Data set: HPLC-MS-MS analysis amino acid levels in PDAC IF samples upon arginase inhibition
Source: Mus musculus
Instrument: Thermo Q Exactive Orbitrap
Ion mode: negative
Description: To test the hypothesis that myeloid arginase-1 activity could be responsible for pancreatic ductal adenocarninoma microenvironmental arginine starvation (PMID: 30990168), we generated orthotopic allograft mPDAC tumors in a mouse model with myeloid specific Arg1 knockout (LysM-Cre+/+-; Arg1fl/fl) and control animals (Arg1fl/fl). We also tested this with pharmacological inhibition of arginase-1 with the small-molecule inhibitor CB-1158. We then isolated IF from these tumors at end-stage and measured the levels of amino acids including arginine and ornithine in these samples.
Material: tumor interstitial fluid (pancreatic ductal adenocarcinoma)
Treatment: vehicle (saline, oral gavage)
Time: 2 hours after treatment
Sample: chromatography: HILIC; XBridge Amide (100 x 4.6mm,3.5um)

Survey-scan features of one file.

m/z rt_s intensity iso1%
89.0342 639 4.9e4 -
217.9891 639 2.6e4 -
88.0123 639 1.7e4 -
113.0551 640 5.7e4 -
88.9946 640 5.2e4 -
223.9968 640 2.9e4 -
239.0327 640 1.6e4 -
141.0617 642 8.2e4 -
116.0675 642 1.5e4 -
142.9986 643 1.9e5 -
173.0092 643 1.4e5 -
210.9830 643 8.6e4 -
188.0202 643 2.2e4 -
101.9808 643 2.0e4 -
186.1137 643 2.0e4 -
156.9254 643 1.6e4 -
78.9191 643 1.6e4 -
126.0198 643 1.5e4 -
119.0171 645 7.4e5 -
208.9859 645 2.7e5 -
99.0086 645 7.1e4 -
154.9283 645 4.1e4 -
236.0048 645 2.3e4 -
121.0138 645 2.2e4 -
294.9604 645 1.8e4 -
100.0404 645 1.8e4 -
173.1183 645 1.5e4 -
156.9845 646 3.9e4 -
98.9718 648 6.7e5 -
125.9002 649 5.7e4 -
141.0372 649 3.1e4 -
156.0305 649 1.5e4 -
112.9880 651 1.9e4 -
155.0083 651 1.9e4 -
151.0514 651 1.7e4 -
101.0243 652 6.4e5 -
324.0834 652 4.8e4 -
119.0393 652 2.5e4 -
133.0195 652 2.2e4 -
209.9893 652 2.1e4 -
97.9738 652 1.9e4 -
120.0351 652 1.8e4 -
113.0487 652 1.8e4 -
96.0092 652 1.7e4 -
78.9593 654 2.3e5 -
145.0144 654 7.2e4 -
60.0198 654 3.3e4 -
340.0573 654 3.2e4 -
144.0302 654 1.8e4 -
98.9668 655 4.3e5 -
194.9466 655 5.8e4 -
254.0154 655 3.5e4 -
121.0134 655 2.3e4 -
96.9664 655 2.0e4 -
168.0432 657 6.2e5 -
226.9965 657 5.8e5 6
134.8948 657 5.0e5 -
125.9000 657 4.3e4 -
228.0643 657 3.2e4 -
119.0728 657 2.8e4 -
119.0305 657 2.7e4 -
202.0263 657 2.2e4 -
219.0074 657 2.1e4 -
127.9991 657 2.0e4 -
137.8920 657 1.8e4 -
174.0040 657 1.7e4 -
323.0782 657 1.7e4 -
101.0244 658 7.1e5 -
235.9737 658 1.9e4 -
89.0470 660 7.1e4 -
356.1039 660 2.2e4 -
74.0249 662 5.7e5 2
61.0201 662 4.4e4 -
113.0358 663 1.7e4 -
403.0004 663 1.6e4 -
150.0562 663 1.6e4 -
122.0856 665 4.6e5 -
158.9931 665 1.7e5 -
214.9223 665 3.3e4 -
88.9635 665 1.6e4 -
142.9986 666 1.7e5 -
89.0343 666 5.8e4 -
99.9714 666 3.7e4 -
311.1690 666 1.6e4 -
180.9412 666 1.6e4 -
92.9280 668 2.1e5 -
176.9494 668 1.5e5 -
94.9251 668 1.4e5 -
243.0831 668 8.5e4 -
96.9221 668 2.4e4 -
280.2364 668 2.3e4 -
197.9940 668 1.9e4 -
422.0603 668 1.8e4 -
65.0163 668 1.7e4 -
66.0114 668 1.5e4 -
125.9001 669 5.1e4 -
61.0202 671 3.6e4 -
122.9854 671 3.4e4 -
100.9687 671 3.0e4 -
192.0667 671 1.7e4 -
238.9116 672 4.2e4 -
60.0198 672 3.0e4 -
294.9418 672 2.2e4 -
222.9680 672 2.1e4 -
168.9910 672 1.6e4 -
218.0354 674 6.9e4 -
236.9160 674 3.9e4 -
169.0467 674 2.4e4 -
178.8402 674 2.1e4 -
292.8995 674 1.9e4 -
90.0279 675 7.1e5 -
296.9374 675 2.1e4 -
148.0334 675 2.0e4 -
89.0147 677 5.0e4 -
125.9002 677 4.4e4 -
141.0635 677 3.7e4 -
290.9040 677 2.7e4 -
200.9859 677 2.6e4 -
119.0393 677 2.3e4 -
244.0842 677 2.3e4 -
89.0371 677 2.2e4 -
260.9526 677 1.9e4 -
96.9601 677 1.8e4 -
186.1137 677 1.8e4 -
137.0277 677 1.6e4 -
159.9924 678 2.9e4 -
176.9362 680 1.5e4 -
137.0245 681 3.8e4 -
132.9002 681 2.6e4 -
154.9953 681 1.8e4 -
135.9211 681 1.5e4 -
417.2136 681 1.5e4 -
122.0856 683 4.5e5 -
175.0013 683 9.2e4 -
167.0211 683 5.7e4 -
130.0924 683 2.6e4 -
280.0358 683 2.5e4 -
162.0491 683 1.8e4 -
116.0761 683 1.7e4 -
114.9206 683 1.5e4 -
140.9863 684 2.8e4 -
157.0627 684 1.5e4 -
119.0171 686 7.3e5 -
136.8917 686 1.6e5 -
198.9087 686 1.1e5 -
178.9451 686 1.1e5 -
89.0339 686 4.8e4 -
270.7785 686 3.7e4 -
254.9740 686 2.4e4 -
220.0326 686 2.4e4 -
170.9024 686 2.4e4 -
130.0824 686 2.3e4 -
278.9289 686 1.9e4 -
123.0272 686 1.7e4 -
142.9987 688 1.4e5 -
174.9472 688 5.1e4 -
141.0788 688 4.0e4 -
134.8948 689 4.9e5 -
201.1358 689 5.1e4 -
270.9349 689 2.6e4 -
194.9557 689 2.0e4 -
117.9287 689 2.0e4 -
398.8252 689 1.9e4 -
114.9363 691 5.6e4 -
314.9804 691 4.1e4 -
121.0140 691 2.7e4 -
312.8982 691 2.1e4 -
257.1143 691 2.0e4 -
288.9087 692 4.2e4 -
140.9564 692 3.0e4 -
119.0725 692 2.3e4 -
178.8402 692 2.3e4 -
80.9172 692 1.9e4 -
142.9987 694 1.3e5 -
89.0020 694 7.1e4 -
135.8948 694 5.0e4 -
89.0145 694 4.7e4 -
330.9560 694 3.7e4 -
78.9191 694 1.6e4 -
140.9990 697 1.6e4 -
78.9593 698 1.2e5 -
268.7789 698 3.4e4 -
100.9609 698 1.8e4 -
267.0906 698 1.7e4 -
89.0472 700 7.3e4 -
89.0556 700 6.9e4 -
195.9059 700 1.6e4 -
125.9000 701 6.0e4 -
60.0197 701 3.4e4 -
120.0351 701 1.8e4 -
105.9604 701 1.7e4 -
97.9747 701 1.7e4 -
119.0171 703 7.2e5 -
101.0243 703 6.5e5 -
108.0425 703 1.9e4 -
150.0021 703 1.8e4 -
130.0593 703 1.8e4 -
144.0302 703 1.7e4 -
138.0873 704 1.6e5 -
149.0609 704 1.7e4 -
185.1184 704 1.6e4 -
119.0171 707 6.5e5 -
302.0997 707 3.8e4 -
103.0400 709 6.2e5 -
214.0234 709 3.6e4 -
192.0667 709 2.0e4 -
253.0928 709 1.9e4 -
151.0401 709 1.9e4 -
434.2661 709 1.5e4 -
318.0738 710 4.9e4 -
334.0477 710 2.5e4 -
87.0203 710 1.7e4 -
108.0295 710 1.6e4 -
138.0850 712 1.3e5 -
163.0736 712 1.3e5 -
138.0331 712 1.2e5 -
138.1136 712 7.9e4 -
89.0155 712 5.1e4 -
138.1072 712 4.2e4 -
89.0363 712 3.9e4 -
85.0082 712 3.5e4 -
178.0862 712 2.4e4 -
155.0464 712 2.3e4 -
234.0983 712 2.0e4 -
127.9990 712 1.9e4 -
182.0321 712 1.9e4 -
378.0859 712 1.8e4 -
138.1287 712 1.7e4 -
243.0988 712 1.6e4 -
220.0965 713 6.4e5 3
138.0490 713 1.4e5 -
315.1503 713 6.8e4 -
223.0711 713 5.4e4 -
213.0857 713 4.9e4 -
138.1039 713 4.7e4 -
138.0806 713 4.0e4 -
133.0194 713 2.5e4 -
258.1177 713 2.4e4 -
88.9884 713 2.0e4 -
206.0813 713 1.6e4 -
394.0603 713 1.5e4 -
138.0991 715 3.7e5 16
138.1382 715 1.3e5 -
138.1529 715 1.2e5 -
296.0828 715 1.2e5 -
299.1762 715 8.6e4 -
138.1115 715 8.4e4 -
321.1596 715 6.6e4 -
138.0729 715 5.6e4 -
198.0492 715 5.3e4 -
229.0595 715 4.7e4 -
163.0248 715 3.4e4 -
119.0394 715 2.6e4 -
219.0932 715 2.6e4 -
136.0932 715 2.4e4 -
138.8527 715 2.2e4 -
137.3403 715 2.1e4 -
311.1689 715 2.0e4 -
397.1537 715 1.9e4 -
236.0705 716 6.2e5 -
103.0400 716 5.8e5 -
138.0888 716 3.4e5 -
196.0520 716 1.5e5 -
312.0588 716 1.4e5 12
138.0745 716 9.1e4 -
135.0301 716 9.0e4 -
132.0305 716 7.0e4 -
276.1284 716 6.9e4 -
137.9222 716 5.1e4 -
238.0685 716 4.3e4 -
174.0701 716 3.1e4 -
136.0870 716 2.8e4 -
139.0976 716 2.4e4 -
277.1943 716 2.2e4 -
138.4290 716 2.0e4 -
418.0184 716 1.8e4 -
132.0860 718 1.9e5 9
189.1245 718 1.1e5 -
212.0260 718 1.0e5 -
125.9003 718 5.5e4 -
209.0303 718 5.2e4 -
135.0185 718 4.0e4 -
258.0521 718 2.9e4 -
119.0171 719 7.2e5 -
137.0965 719 4.9e5 -
234.0813 719 2.3e5 -
154.0623 719 1.3e5 -
354.1061 719 4.7e4 -
131.0777 719 2.8e4 -
294.0289 719 2.4e4 -
375.1624 719 2.1e4 -
235.0670 719 1.9e4 -
100.9609 719 1.9e4 -
150.0564 719 1.8e4 -
162.0490 719 1.6e4 -
336.0951 719 1.6e4 -
195.0511 721 3.1e5 -
165.0406 721 6.5e4 -
132.0797 721 3.0e4 -
186.0773 721 2.9e4 -
371.1050 721 2.5e4 -
274.0262 721 2.3e4 -
187.0613 721 1.7e4 -
292.9460 721 1.6e4 -
137.7596 721 1.6e4 -
138.0879 722 3.1e5 -
138.1367 722 1.3e5 -
138.0347 722 9.9e4 -
138.1543 722 8.2e4 -
138.0832 722 7.0e4 -
89.0562 722 4.0e4 -
294.9416 722 1.9e4 -
131.0462 722 1.8e4 -
123.0273 722 1.8e4 -
187.1202 722 1.6e4 -
90.0279 723 6.5e5 -
114.9364 723 6.8e4 -
74.0330 723 1.5e4 -
98.9718 725 6.6e5 -
307.1513 725 3.5e4 -
178.9839 725 1.7e4 -
188.0201 725 1.6e4 -
137.0407 725 1.6e4 -
144.0301 726 1.7e4 -
322.1551 726 1.7e4 -
138.0492 728 1.2e5 -
88.9940 728 5.0e4 -
173.1045 728 3.5e4 -
60.0199 728 3.4e4 -
130.0924 728 2.7e4 -
183.1211 728 1.8e4 -
145.1035 729 6.7e4 -
238.8917 729 3.6e4 -
344.1958 729 1.5e4 -
145.1043 731 7.0e4 -
141.0224 731 5.8e4 -
146.0956 731 5.4e4 -
235.1155 731 4.2e4 -
241.0713 731 2.8e4 -
182.1157 731 2.7e4 -
185.0456 731 2.5e4 -
280.2363 731 2.4e4 -
137.9749 731 1.8e4 -
360.1696 731 1.5e4 -
182.1094 732 9.2e4 -
281.0897 732 6.4e4 -
319.0637 732 3.6e4 -
257.0453 732 2.8e4 -
145.1454 732 2.7e4 -
221.0865 732 2.0e4 -
158.0461 732 1.9e4 -
151.0514 732 1.8e4 -
145.1183 732 1.6e4 -
434.2666 732 1.6e4 -
265.1157 734 5.3e4 -
219.0890 734 4.6e4 -
161.0933 734 3.0e4 -
121.0138 734 2.7e4 -
140.9860 734 2.3e4 -
182.0321 734 1.9e4 -
283.1333 734 1.8e4 -
269.2486 734 1.8e4 -
192.0667 734 1.6e4 -
152.1154 735 4.0e4 -
174.0410 735 1.5e4 -
138.0508 737 5.1e4 -
152.1092 738 1.5e5 -
125.9001 738 6.2e4 -
61.0202 738 3.4e4 -
89.0365 738 2.4e4 -
119.0314 738 2.3e4 -
145.1621 738 2.1e4 -
61.9899 738 2.0e4 -
310.9485 738 1.9e4 -
211.0712 738 1.6e4 -
133.0195 738 1.5e4 -
159.1140 740 3.4e5 9
241.0861 740 5.5e4 -
145.1463 740 2.3e4 -
130.0227 740 2.3e4 -
247.1663 740 2.0e4 -
257.1143 740 1.7e4 -
124.0016 740 1.7e4 -
119.0171 741 7.1e5 -
130.0511 741 1.7e5 -
227.1014 741 1.2e5 -
203.0568 741 3.9e4 -
251.0894 741 3.3e4 -
219.0308 741 2.3e4 -
303.0875 741 2.2e4 -
145.0785 741 1.6e4 -
156.0304 741 1.5e4 -
243.0752 743 1.1e5 -
141.0113 743 6.1e4 -
294.0287 743 1.5e4 -
116.0675 743 1.5e4 -
156.9842 744 3.0e4 -
154.9952 744 2.0e4 -
157.0620 744 1.9e4 -
125.9002 746 4.8e4 -
